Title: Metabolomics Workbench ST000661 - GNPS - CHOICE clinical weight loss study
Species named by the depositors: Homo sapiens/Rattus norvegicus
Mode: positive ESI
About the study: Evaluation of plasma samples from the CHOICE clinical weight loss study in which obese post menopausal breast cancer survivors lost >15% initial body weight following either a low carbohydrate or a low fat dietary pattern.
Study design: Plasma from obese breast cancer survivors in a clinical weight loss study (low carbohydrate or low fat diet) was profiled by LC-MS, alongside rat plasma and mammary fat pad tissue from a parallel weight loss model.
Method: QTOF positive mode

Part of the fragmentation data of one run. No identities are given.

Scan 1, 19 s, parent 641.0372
m/z	intensidad
641.0444	42
605.0604	100
587.0770	8
587.0515	54
580.8169	8
522.8765	8
520.7418	10
484.9496	10
447.0134	5
429.0496	9
411.0363	46
382.8524	4

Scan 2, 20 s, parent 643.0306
m/z	intensidad
641.2545	25
625.2208	25
625.1926	74
624.2291	74
607.0628	73
606.5728	73
589.0269	48
582.8185	71
522.8652	90
448.9929	42
413.0294	100
205.0933	14
198.0927	69
155.0686	37

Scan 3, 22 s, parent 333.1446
m/z	intensidad
333.1410	97
315.1624	6
315.1334	15
301.1166	10
289.1633	8
255.1119	25
251.1369	16
251.0919	6
251.0453	17
251.0126	17
250.0636	9
241.1034	5
235.0884	16
234.9176	60
191.0850	16
172.0728	6
168.9493	32
136.9398	100
135.0008	10
114.8939	18
96.9249	9
80.9468	8

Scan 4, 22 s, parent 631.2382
m/z	intensidad
631.2417	100
613.2264	22
548.9933	21
548.9505	58
546.9510	15
532.9874	28
513.2153	30
466.9500	81
464.9457	18
450.9799	32
384.9507	29
302.9444	70
299.1372	58
294.8714	17
286.9695	38
284.9702	48
220.9419	27
218.9390	19
204.9693	19
202.9689	19
138.9378	31
136.9397	20

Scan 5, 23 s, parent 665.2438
m/z	intensidad
665.2464	100
647.2266	23
629.2241	18
587.2134	18
566.9564	8
566.9359	8
564.9333	28
529.2023	16
511.1914	12
482.9295	10
469.1348	23
468.9767	18
443.1377	12
333.1084	17
320.9173	12
318.9185	11
316.9225	14
315.1311	27
315.0977	13
302.9423	7
292.8752	8
218.9399	11

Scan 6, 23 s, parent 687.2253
m/z	intensidad
687.2202	100
669.2096	8
627.1146	10
605.2586	10
588.9980	12
588.8728	18
588.8003	41
522.9206	32
490.8416	9
483.1287	44
480.9213	11
465.1353	15
392.9052	17
332.8965	17
310.8461	24
308.8532	12
300.9467	18
294.8729	28
292.8698	10
234.9179	14
136.9420	10
112.8946	9

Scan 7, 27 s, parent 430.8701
m/z	intensidad
430.8691	7
332.8943	71
234.9161	90
136.9401	100

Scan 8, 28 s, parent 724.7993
m/z	intensidad
400.9122	84
364.8493	64
180.9865	11
176.8743	100

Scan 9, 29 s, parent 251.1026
m/z	intensidad
251.1048	21
233.1514	7
223.9826	9
209.1196	100
196.9627	4
165.0298	4
153.0553	6
149.1211	5
149.0244	17
139.0406	17
135.0427	11

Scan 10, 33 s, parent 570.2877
m/z	intensidad
570.2881	66
195.0361	100
116.9687	14

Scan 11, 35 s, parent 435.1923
m/z	intensidad
417.1586	6
379.1072	20
376.2592	22
361.0955	4
229.0029	100
183.0411	42
165.0307	32
159.0215	7
147.0199	11
135.0214	5
129.0105	4
117.0103	17
83.0506	4
82.9904	3

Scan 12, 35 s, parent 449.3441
m/z	intensidad
449.3439	100
393.0837	38
376.2600	72
368.9848	4
195.0367	6

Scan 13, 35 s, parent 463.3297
m/z	intensidad
463.3254	70
446.1216	6
445.3362	12
444.9850	5
404.1982	5
376.2590	100
358.2525	4
287.2005	3
88.0767	8

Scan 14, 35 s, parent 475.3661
m/z	intensidad
475.3648	100
434.1793	3
415.2125	25
414.2078	3
387.1587	2
376.2853	5
376.2581	65
302.1833	5
209.1283	3
100.1139	10
59.0645	2

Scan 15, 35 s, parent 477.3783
m/z	intensidad
477.3789	100
378.2674	8
377.2708	3
376.2587	52
343.1706	2
302.1825	6
195.0367	2
102.1294	36
102.0919	5
102.0745	2
101.1219	7
101.0822	2
101.0697	3

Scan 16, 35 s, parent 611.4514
m/z	intensidad
611.4524	100
376.2592	50
219.1740	35
195.0353	2

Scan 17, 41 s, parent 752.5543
m/z	intensidad
377.2635	100
376.2600	100

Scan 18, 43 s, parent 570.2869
m/z	intensidad
570.2875	72
195.0364	100
116.9686	13

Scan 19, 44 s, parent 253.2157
m/z	intensidad
195.0365	100
134.9786	5
116.9691	66
114.9534	4
59.0639	38

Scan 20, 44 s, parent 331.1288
m/z	intensidad
331.1320	100
287.0611	10
275.0699	7
273.0126	11
271.1092	9
269.1290	9
269.0392	5
251.0337	9
251.0276	3
231.0789	3
225.0572	20
212.9543	2
210.0919	4
207.0436	7
195.0415	2
175.0333	6
175.0174	32
116.9723	3
92.0570	2
91.0555	8
81.9931	2
71.0514	3

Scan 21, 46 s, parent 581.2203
m/z	intensidad
581.2227	64
195.0366	100
116.9691	11

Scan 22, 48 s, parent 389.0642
m/z	intensidad
389.0653	5
371.0547	16
195.0364	100
134.9788	5
116.9689	34

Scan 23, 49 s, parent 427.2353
m/z	intensidad
427.2361	100
232.9946	10
59.0633	36

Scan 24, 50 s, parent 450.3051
m/z	intensidad
433.1503	8
409.1731	84
405.1680	4
394.0938	100
393.0867	15
338.0174	10
337.0208	14
256.1623	9
163.0164	7
59.0633	4

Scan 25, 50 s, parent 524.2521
m/z	intensidad
524.2549	10
507.2288	7
451.1654	100
433.1557	10
395.1031	15
387.1950	11
377.0905	5
331.1316	14

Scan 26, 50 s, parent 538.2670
m/z	intensidad
538.2685	100
493.2137	53
451.1635	88
433.1566	15
395.1009	28
387.1927	28
377.0921	10
331.1303	33
175.0116	6
165.0322	3
117.0100	3

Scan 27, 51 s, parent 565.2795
m/z	intensidad
565.2823	100
509.2197	17
451.1673	3
371.0551	40
329.0084	6
310.9975	2
294.9976	1
195.0361	13
116.9701	2
59.0646	8

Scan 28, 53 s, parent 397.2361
m/z	intensidad
397.2340	100
379.3190	4
379.1055	7
355.2153	2
344.2744	7
337.2282	20
337.2009	27
337.1622	5
337.1454	3
319.1992	5
314.9831	3
261.1563	3
250.0890	7
239.1271	4
233.1930	3
195.0310	7
175.0235	6
174.9246	2
174.1745	4
150.0246	9
149.0228	16
85.0318	10

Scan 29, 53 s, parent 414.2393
m/z	intensidad
396.2242	17
373.1674	17
369.1779	52
361.2747	8
313.1198	100
293.0017	17
266.2197	4
233.9864	7
232.9766	20
217.0219	13
193.1209	6
85.0282	7
83.0491	8

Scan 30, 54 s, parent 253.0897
m/z	intensidad
253.0887	8
195.0358	100
152.9878	5
134.9786	7
116.9682	80
114.9512	4
59.0636	45

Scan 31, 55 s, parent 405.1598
m/z	intensidad
405.1573	61
349.0966	100
293.0335	27
231.0786	4
227.0450	4
195.0366	12
175.0156	19
119.0268	5
116.9690	5

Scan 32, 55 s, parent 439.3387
m/z	intensidad
421.3399	54
403.3170	85
398.1494	21
398.1282	32
385.3154	100
375.3329	36
361.0349	30
338.2040	44
303.2294	55
289.2160	18
265.2196	26
195.0390	55
159.1119	7

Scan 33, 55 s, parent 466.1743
m/z	intensidad
466.1728	30
449.1467	70
406.1706	10
393.1138	4
393.0898	100
350.1069	13
349.0991	8
337.0234	25
304.9047	4
295.0651	5
59.0639	5

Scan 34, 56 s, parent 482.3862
m/z	intensidad
465.3610	13
447.3468	44
429.3377	33
426.1150	10
422.1786	5
419.3545	9
411.3441	5
411.3263	15
401.3448	15
393.3159	4
345.2751	8
331.2726	3
301.2432	6
277.2224	3
213.1624	4
195.0372	100
182.0566	4
116.9688	5

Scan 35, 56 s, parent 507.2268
m/z	intensidad
451.1660	100
433.1568	6
395.1019	22
387.1867	7
377.0855	6
331.1306	19
321.0267	7
259.1112	4
195.0377	7
175.0181	7
116.9666	4

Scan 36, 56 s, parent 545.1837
m/z	intensidad
545.1848	88
489.1230	100
195.0390	10

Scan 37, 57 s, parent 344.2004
m/z	intensidad
344.2001	100
327.0980	2
327.0809	4
303.0280	2
301.1622	2
242.9872	1
223.1103	7
207.1152	10
207.1050	1
198.9849	1
183.0829	5
178.0824	1
164.0795	37
163.0756	32
129.0688	17
106.0383	6
105.0357	14

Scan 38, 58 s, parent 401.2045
m/z	intensidad
401.1986	100
356.1654	4
301.1453	6
289.0703	7
239.0689	4
195.0419	4
59.0749	12
59.0637	31

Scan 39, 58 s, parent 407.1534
m/z	intensidad
407.1579	82
351.1210	10
351.1032	14
351.0931	100
335.1875	6
324.1631	3
295.0322	27
227.0497	13
227.0433	5
214.9654	10
195.0366	14
175.0138	30
116.9695	9
55.0573	4

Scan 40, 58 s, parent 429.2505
m/z	intensidad
429.2558	100
385.2280	6
371.0539	36
369.0486	8
235.0669	7
195.0376	13
193.0288	13
116.9657	1
59.0701	2
59.0641	14

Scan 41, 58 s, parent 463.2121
m/z	intensidad
463.2148	100
445.0035	7
433.1942	14
227.0220	3
195.0355	8
117.0100	1
116.9726	5
59.0641	18

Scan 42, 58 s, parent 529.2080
m/z	intensidad
529.2081	37
473.1459	100
417.0814	4
409.1748	22

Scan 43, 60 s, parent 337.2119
m/z	intensidad
337.2069	100
319.2266	5
279.1020	10
279.0921	3
216.9497	9
214.9514	9
198.9620	9
198.9292	11
193.0670	3
174.9266	13
151.0530	15
143.1179	14
59.0726	5
59.0640	8

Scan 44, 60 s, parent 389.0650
m/z	intensidad
389.0655	5
371.0544	15
195.0364	100
134.9794	5
116.9688	35

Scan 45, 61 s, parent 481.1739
m/z	intensidad
481.1738	76
425.1129	100
369.1932	11
313.1171	7
195.0551	4
195.0389	18
175.0134	5
140.1610	4

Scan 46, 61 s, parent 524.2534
m/z	intensidad
524.2545	5
507.2295	18
451.2016	3
451.1659	100
433.1616	10
395.1027	37
387.1963	12
377.0966	4
331.1319	16
275.0680	4

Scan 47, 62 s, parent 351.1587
m/z	intensidad
277.0865	100
259.0774	12
249.0886	10
247.0699	4
233.0573	17
231.0759	16
221.0963	17
215.0849	5
203.0869	5
202.0806	6
193.0649	61
165.0696	5
133.0286	7
127.0850	5

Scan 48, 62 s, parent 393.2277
m/z	intensidad
393.2304	6
376.2597	100
374.9344	3
302.1865	6
293.1850	5
209.1280	3
195.0368	4
149.0233	22

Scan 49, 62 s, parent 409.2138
m/z	intensidad
409.2106	57
392.2882	15
392.2581	11
390.9641	38
373.2853	7
348.9555	10
326.1292	3
306.8818	7
304.8576	10
222.0968	11
217.0186	19
215.0750	5
197.0910	5
195.0359	100
116.9691	8
59.0642	57

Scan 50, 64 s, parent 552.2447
m/z	intensidad
552.2455	26
358.2164	61
195.0360	100
116.9689	12

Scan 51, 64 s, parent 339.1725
m/z	intensidad
339.1727	71
321.2081	13
297.9881	3
283.1078	100
274.9731	12
256.9656	79
227.0659	4
227.0457	77
214.9550	11
185.1337	8
158.9969	29
129.0689	32
128.0625	10
127.0854	17
98.9789	13
59.0648	13
57.0733	7

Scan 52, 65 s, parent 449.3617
m/z	intensidad
449.3590	100
432.3275	17
431.3483	76
431.3164	9
413.3359	91
393.0873	31
389.3474	4
388.9759	17
385.3427	17
337.0250	24
273.0106	22
255.0016	15
195.0438	10
195.0314	6
152.8952	5
116.9674	18

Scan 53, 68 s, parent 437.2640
m/z	intensidad
437.2661	63
418.9994	8
377.8070	16
377.1493	27
377.1248	100
321.0810	25
279.0550	17
261.0435	59
256.9642	21
235.0679	18
217.0760	6
217.0562	19
195.0370	18
160.9878	8
116.9680	4
59.0626	10

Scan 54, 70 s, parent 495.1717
m/z	intensidad
495.1676	7
390.9986	22
374.9334	17
301.1378	23
217.0154	100
185.0790	6
184.0743	54

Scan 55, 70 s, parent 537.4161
m/z	intensidad
519.4117	100
501.4139	29
501.3823	15
496.2298	7
483.3772	21
479.1970	7
479.1840	21
399.3013	13
282.0531	5
279.2210	22
195.0318	27
184.0731	71
124.9989	15
67.0603	11

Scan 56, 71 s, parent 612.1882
m/z	intensidad
612.1930	46
595.1642	100
539.1043	29
483.0304	5
335.1768	21
279.1133	17
223.0542	10
184.0718	6

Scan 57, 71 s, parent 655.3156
m/z	intensidad
655.3139	100
599.2787	4
599.2515	25
595.2205	5
595.1962	5
595.1570	25
575.4678	4
543.1945	18
539.1153	2
539.0968	2
487.1216	3
461.3289	5
451.1412	2
369.1783	3
344.2077	1
335.1744	7
331.1324	2
313.1184	8
279.1163	3
271.2096	1
227.0451	2
195.0360	3

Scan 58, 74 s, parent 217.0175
m/z	intensidad
217.0175	100
175.1001	4
98.9756	8

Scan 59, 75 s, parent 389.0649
m/z	intensidad
389.0662	4
371.0558	16
195.0363	100
134.9791	4
116.9688	33

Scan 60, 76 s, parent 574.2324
m/z	intensidad
574.2334	100
572.4214	3
368.0671	26
353.1878	4
338.0644	1
323.1762	2
322.1080	2
286.1009	2
274.0853	4
228.0452	2
222.0538	2
204.0432	18
186.0750	1
184.0715	5
176.0112	14
147.0232	1
135.0218	2
83.0515	2
